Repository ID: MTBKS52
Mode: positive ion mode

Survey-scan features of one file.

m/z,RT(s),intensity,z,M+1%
158.000,454,1.3e1,-,-
100.016,454,8.3e0,-,-
387.141,454,2.8e1,-,-
389.135,454,1.2e1,-,-
789.752,454,1.1e1,-,-
141.959,455,4.1e1,-,-
149.132,455,4.0e1,-,-
385.142,455,3.9e1,-,-
182.972,455,1.4e1,-,-
123.123,455,6.1e0,-,-
366.129,455,4.8e1,-,-
376.284,455,2.8e1,-,-
100.515,455,1.2e1,-,-
362.262,456,1.9e1,-,-
151.113,456,7.1e0,-,-
159.118,456,1.6e1,-,-
301.247,456,8.1e0,-,-
133.105,457,1.1e1,-,-
171.986,457,9.1e0,-,-
112.020,457,2.4e1,-,-
139.988,457,1.4e1,-,-
128.954,458,4.0e1,-,-
277.205,460,5.4e1,-,-
354.215,460,2.7e1,-,-
130.006,460,7.1e0,-,-
182.993,460,8.3e0,-,-
100.510,461,1.3e1,-,-
171.991,461,1.2e1,-,-
123.082,461,7.1e0,-,-
483.204,461,5.3e1,-,-
195.137,461,3.8e1,-,-
268.064,461,2.3e1,-,-
112.964,461,1.2e1,-,-
117.967,461,1.1e1,-,-
119.087,462,3.2e1,-,-
273.072,462,2.0e1,-,-
135.121,462,2.0e1,-,-
485.209,462,2.0e1,-,-
109.105,462,8.1e0,-,-
237.138,462,4.1e1,-,-
158.004,463,1.7e1,-,-
100.018,463,5.1e0,-,-
139.024,464,8.1e0,-,-
107.093,465,6.1e0,-,-
180.141,466,1.5e1,-,-
162.138,466,1.7e1,-,-
113.024,466,8.1e0,-,-
141.959,467,3.5e1,-,-
271.079,467,1.7e1,-,-
121.103,467,1.3e1,-,-
159.968,467,1.3e1,-,-
114.979,467,1.2e1,-,-
270.072,467,9.6e0,-,-
137.102,467,7.5e0,-,-
157.039,468,6.1e0,-,-
100.510,469,1.4e1,-,-
112.961,469,1.5e1,-,-
187.959,471,7.1e0,-,-
684.215,471,6.1e0,-,-
139.021,471,5.1e0,-,-
236.932,472,8.1e0,-,-
115.969,473,2.2e1,-,-
603.288,473,6.1e0,-,-
607.263,474,3.9e1,-,-
147.972,474,6.1e0,-,-
638.180,474,4.0e1,-,-
112.019,474,3.2e1,-,-
531.250,474,2.5e1,-,-
568.274,474,1.9e1,-,-
505.256,474,1.5e1,-,-
640.184,474,8.1e0,-,-
143.966,475,1.2e1,-,-
301.242,475,3.3e1,-,-
111.526,475,1.0e1,-,-
607.271,476,3.3e1,-,-
156.967,476,1.0e1,-,-
547.257,476,1.6e1,-,-
112.521,477,9.1e0,-,-
110.522,477,5.1e0,-,-
302.235,477,5.1e0,-,-
114.972,477,1.4e1,-,-
130.009,478,7.1e0,-,-
111.987,479,2.2e1,-,-
169.977,479,2.1e1,-,-
128.956,481,5.1e1,-,-
141.961,481,4.9e1,-,-
158.002,481,1.7e1,-,-
112.967,481,1.5e1,-,-
145.934,481,1.3e1,-,-
113.020,481,7.1e0,-,-
139.030,481,5.1e0,-,-
126.964,481,9.9e0,-,-
143.966,482,1.0e1,-,-
608.247,483,6.1e0,-,-
679.207,483,6.1e0,-,-
531.258,484,1.3e1,-,-
128.954,484,5.6e1,-,-
186.955,484,4.2e1,-,-
156.967,485,1.8e1,-,-
182.973,486,1.7e1,-,-
112.021,486,3.4e1,-,-
114.977,486,9.8e0,-,-
139.991,487,2.2e1,-,-
100.512,487,1.9e1,-,-
102.041,487,6.1e0,-,-
165.993,487,5.1e0,-,-
111.520,488,1.2e1,-,-
557.114,488,1.2e1,-,-
131.974,488,5.6e0,-,-
149.027,489,1.2e1,-,-
303.860,489,6.1e0,-,-
154.989,489,2.6e1,-,-
111.986,489,2.3e1,-,-
100.016,489,5.3e0,-,-
228.192,490,5.1e0,-,-
184.983,490,1.2e1,-,-
145.938,492,1.6e1,-,-
159.963,492,1.4e1,-,-
114.972,492,1.3e1,-,-
139.987,493,2.2e1,-,-
169.978,493,1.5e1,-,-
115.967,494,2.0e1,-,-
149.950,495,7.1e0,-,-
112.522,495,8.1e0,-,-
186.958,496,4.9e1,-,-
141.963,496,4.7e1,-,-
140.958,496,6.1e0,-,-
100.509,497,1.5e1,-,-
113.021,497,6.1e0,-,-
236.933,497,6.1e0,-,-
171.991,498,1.2e1,-,-
184.980,498,9.9e0,-,-
112.963,498,1.7e1,-,-
140.958,498,6.1e0,-,-
115.973,499,1.6e1,-,-
102.090,499,5.1e0,-,-
137.990,500,1.5e1,-,-
114.972,500,1.2e1,-,-
125.982,500,6.2e0,-,-
165.990,500,6.1e0,-,-
113.016,501,9.1e0,-,-
141.008,501,5.1e0,-,-
275.884,501,6.1e0,-,-
182.981,502,1.3e1,-,-
181.112,502,9.1e0,-,-
154.988,502,2.4e1,-,-
243.877,502,5.1e0,-,-
102.128,503,7.1e0,-,-
100.512,503,1.9e1,-,-
143.960,504,1.1e1,-,-
139.028,504,9.1e0,-,-
165.983,504,7.1e0,-,-
158.001,505,2.5e1,-,-
102.095,506,6.1e0,-,-
141.961,506,5.5e1,-,-
101.073,506,5.1e0,-,-
186.955,507,4.5e1,-,-
138.981,507,6.6e0,-,-
143.958,508,1.3e1,-,-
159.969,508,1.0e1,-,-
142.974,508,6.9e0,-,-
165.986,509,6.1e0,-,-
324.193,509,5.1e0,-,-
154.995,509,2.4e1,-,-
115.962,509,1.3e1,-,-
143.044,510,5.1e0,-,-
111.986,510,2.4e1,-,-
181.120,510,6.1e0,-,-
149.023,510,6.1e0,-,-
139.990,511,1.7e1,-,-
100.511,511,1.5e1,-,-
102.021,511,1.0e1,-,-
140.991,511,1.0e1,-,-
114.977,512,1.2e1,-,-
236.932,512,9.1e0,-,-
128.956,512,4.4e1,-,-
111.526,513,1.3e1,-,-
145.933,513,1.1e1,-,-
153.979,513,5.1e0,-,-
110.021,514,2.8e1,-,-
130.010,515,8.1e0,-,-
145.963,518,7.1e0,-,-
111.521,518,1.2e1,-,-
101.075,519,5.1e0,-,-
143.961,519,1.5e1,-,-
154.993,519,1.5e1,-,-
182.977,520,1.6e1,-,-
130.968,521,5.5e1,-,-
158.003,521,1.2e1,-,-
137.987,521,6.1e0,-,-
117.967,522,1.0e1,-,-
141.002,522,9.1e0,-,-
126.961,523,7.1e0,-,-
186.954,523,4.7e1,-,-
111.985,523,2.4e1,-,-
169.977,523,1.6e1,-,-
112.516,523,6.5e0,-,-
147.968,524,5.1e0,-,-
139.990,524,1.8e1,-,-
274.265,524,8.1e0,-,-
156.985,525,1.3e1,-,-
143.963,525,8.3e0,-,-
101.078,526,5.1e0,-,-
145.944,526,9.1e0,-,-
156.961,527,7.1e0,-,-
113.017,528,9.1e0,-,-
142.963,528,6.1e0,-,-
169.974,528,1.5e1,-,-
114.970,528,8.6e0,-,-
127.975,529,5.8e0,-,-
130.971,530,5.4e1,-,-
303.870,530,1.0e1,-,-
158.000,530,1.3e1,-,-
112.517,530,8.5e0,-,-
115.971,531,1.9e1,-,-
111.524,531,2.0e1,-,-
159.966,531,1.3e1,-,-
110.022,532,2.6e1,-,-
155.991,532,5.1e0,-,-
139.991,532,2.0e1,-,-
117.963,533,1.0e1,-,-
117.937,533,6.6e0,-,-
102.097,533,8.1e0,-,-
199.979,534,7.1e0,-,-
112.521,534,9.5e0,-,-
113.017,534,7.1e0,-,-
130.009,535,9.1e0,-,-
130.970,536,5.3e1,-,-
100.513,536,2.3e1,-,-
186.954,537,4.5e1,-,-
112.962,537,1.5e1,-,-
101.076,537,5.1e0,-,-
110.021,538,2.9e1,-,-
154.984,538,1.6e1,-,-
143.961,539,1.4e1,-,-
110.523,539,5.1e0,-,-
145.942,540,1.5e1,-,-
158.001,540,1.4e1,-,-
114.978,540,1.1e1,-,-
275.196,540,1.0e1,-,-
111.524,541,1.0e1,-,-
117.960,541,1.3e1,-,-
171.992,542,1.3e1,-,-
102.011,542,7.1e0,-,-
419.203,542,3.4e1,-,-
111.988,542,1.9e1,-,-
159.960,542,1.1e1,-,-
236.936,542,8.1e0,-,-
141.962,543,4.0e1,-,-
791.300,543,9.1e0,-,-
200.983,543,8.1e0,-,-
267.115,543,4.1e1,-,-
139.985,543,2.5e1,-,-
149.020,543,7.1e0,-,-
370.138,543,7.1e0,-,-
199.989,543,5.1e0,-,-
404.182,544,4.6e1,1,24
795.270,544,4.6e1,-,-
121.067,544,4.5e1,-,-
466.190,544,3.6e1,-,-
795.259,544,3.7e1,-,-
486.059,544,2.7e1,-,-
147.063,544,8.1e0,-,-
474.219,545,3.5e1,-,-
143.951,545,9.1e0,-,-
199.974,545,5.1e0,-,-
130.007,545,7.1e0,-,-
475.216,546,1.8e1,-,-
369.150,546,1.5e1,-,-
145.929,547,1.0e1,-,-
114.973,547,1.5e1,-,-
142.985,547,7.0e0,-,-
186.954,548,3.5e1,-,-
113.017,548,8.5e0,-,-
112.522,548,8.1e0,-,-
258.233,549,1.4e1,-,-
111.523,549,1.4e1,-,-
137.989,549,6.0e0,-,-
100.012,549,5.1e0,-,-
208.936,549,5.1e0,-,-
154.992,550,1.7e1,-,-
149.965,550,5.1e0,-,-
165.995,551,5.5e0,-,-
139.990,551,2.0e1,-,-
391.245,551,5.1e0,-,-
130.967,552,4.8e1,-,-
101.074,552,7.1e0,-,-
102.099,552,5.1e0,-,-
110.021,553,2.5e1,-,-
142.967,553,7.7e0,-,-
467.184,553,8.5e0,-,-
126.958,553,6.1e0,-,-
796.285,554,6.6e0,-,-
112.516,554,6.1e0,-,-
128.955,554,5.0e1,-,-
115.969,554,2.1e1,-,-
141.962,555,4.6e1,-,-
121.066,555,2.3e1,-,-
236.942,555,6.4e0,-,-
106.077,555,5.1e0,-,-
293.209,555,8.1e0,-,-
425.115,556,1.4e1,-,-
112.957,556,1.2e1,-,-
145.956,556,8.9e0,-,-
474.209,557,2.4e1,-,-
171.988,557,1.5e1,-,-
221.038,557,5.1e0,-,-
110.025,558,2.6e1,-,-
111.526,558,1.4e1,-,-
130.971,558,4.8e1,-,-
143.961,558,1.7e1,-,-
113.021,558,9.1e0,-,-
102.095,558,7.1e0,-,-
410.766,559,5.1e0,-,-
111.986,559,2.6e1,-,-
149.025,559,7.1e0,-,-
100.511,560,2.2e1,-,-
236.927,560,8.9e0,-,-
117.937,560,6.1e0,-,-
117.960,561,9.1e0,-,-
115.965,562,2.5e1,-,-
171.984,562,8.1e0,-,-
258.878,562,8.7e0,-,-
184.978,563,1.0e1,-,-
101.077,563,5.1e0,-,-
110.025,564,2.0e1,-,-
288.277,564,8.4e0,-,-
112.019,565,4.9e1,-,-
282.214,565,5.1e0,-,-
316.262,566,7.1e0,-,-
111.522,567,2.1e1,-,-
100.014,567,9.1e0,-,-
275.190,567,7.1e0,-,-
130.013,567,6.4e0,-,-
100.513,568,1.8e1,-,-
143.957,568,1.3e1,-,-
139.026,568,8.1e0,-,-
169.978,568,1.6e1,-,-
387.149,568,1.1e1,-,-
111.987,569,2.5e1,-,-
139.987,569,1.8e1,-,-
241.876,570,1.6e1,-,-
154.984,570,1.8e1,-,-
184.982,570,1.6e1,-,-
114.973,571,9.1e0,-,-
171.989,572,1.7e1,-,-
110.021,572,2.6e1,-,-
112.965,572,1.5e1,-,-
186.954,573,4.0e1,-,-
139.029,573,6.1e0,-,-
145.929,574,7.2e0,-,-
101.078,574,5.7e0,-,-
142.968,574,5.1e0,-,-
158.002,575,1.5e1,-,-
112.516,575,8.6e0,-,-
115.968,575,2.3e1,-,-
113.020,575,8.1e0,-,-
130.969,576,4.8e1,-,-
128.954,576,4.4e1,-,-
112.956,577,1.2e1,-,-
171.987,579,1.5e1,-,-
100.020,579,6.1e0,-,-
117.963,580,8.3e0,-,-
141.964,581,5.2e1,-,-
139.988,582,2.3e1,-,-
142.992,582,5.1e0,-,-
113.022,582,1.0e1,-,-
102.096,582,6.1e0,-,-
159.961,583,1.1e1,-,-
258.869,583,8.1e0,-,-
184.983,583,1.5e1,-,-
102.091,583,7.1e0,-,-
111.986,584,2.1e1,-,-
258.885,584,1.0e1,-,-
113.018,586,1.1e1,-,-
124.954,587,7.1e0,-,-
169.978,587,1.2e1,-,-
101.072,587,1.0e1,-,-
102.038,587,5.1e0,-,-
115.964,588,1.6e1,-,-
145.930,588,9.1e0,-,-
112.970,589,1.0e1,-,-
126.955,589,5.3e0,-,-
100.514,590,1.8e1,-,-
140.992,590,1.2e1,-,-
277.191,590,7.1e0,-,-
115.969,590,2.2e1,-,-
236.934,591,7.7e0,-,-
113.022,592,1.3e1,-,-
140.998,593,1.6e1,-,-
241.877,593,1.8e1,-,-
100.016,593,1.3e1,-,-
117.939,593,7.1e0,-,-
110.020,594,2.7e1,-,-
143.956,594,1.1e1,-,-
446.259,594,5.3e0,-,-
101.073,595,9.1e0,-,-
111.524,596,1.8e1,-,-
112.963,597,1.2e1,-,-
113.017,598,1.0e1,-,-
